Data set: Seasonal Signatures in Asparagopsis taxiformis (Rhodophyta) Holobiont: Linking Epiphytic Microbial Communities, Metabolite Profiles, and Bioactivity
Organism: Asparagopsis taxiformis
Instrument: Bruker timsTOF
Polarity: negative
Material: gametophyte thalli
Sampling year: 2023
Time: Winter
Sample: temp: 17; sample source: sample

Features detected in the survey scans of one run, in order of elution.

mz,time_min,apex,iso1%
718.3139,0.28,1.3e3,-
551.0346,0.57,2.7e3,-
252.7369,0.57,2.7e3,-
156.8883,0.57,2.5e3,-
302.9893,0.63,2.2e3,-
234.9761,0.63,2.0e3,-
115.0253,0.66,2.0e3,-
474.9915,0.66,1.9e3,-
360.9778,0.66,1.9e3,-
718.3157,0.76,1.8e3,-
188.9060,0.77,1.5e3,-
117.9289,1.06,1.4e3,-
298.9018,1.18,1.4e3,-
148.9620,1.20,2.1e3,-
144.9650,1.29,1.1e3,-
121.0296,1.36,1.3e3,-
280.9060,1.39,1.3e3,-
324.8561,1.44,1.4e3,-
190.9188,1.51,1.6e3,-
198.9538,1.54,1.7e3,-
344.8521,1.65,1.3e3,-
280.9053,1.68,1.4e3,-
235.9058,1.68,1.1e3,-
134.9236,1.72,1.1e3,-
100.9731,1.73,1.3e3,-
298.9012,1.78,1.4e3,-
428.8244,1.78,1.1e3,-
388.8347,1.84,2.0e3,-
255.2334,1.84,1.7e3,-
718.3159,1.84,1.2e3,-
219.9070,1.84,1.2e3,-
256.8910,1.89,2.5e3,-
322.8631,1.92,2.2e3,-
172.8430,1.94,1.1e3,-
252.8932,1.96,1.7e3,-
285.8791,2.20,1.3e3,-
428.8273,2.23,1.3e3,-
198.9544,2.28,1.4e3,-
346.8784,2.30,1.2e3,-
280.9041,2.37,1.6e3,-
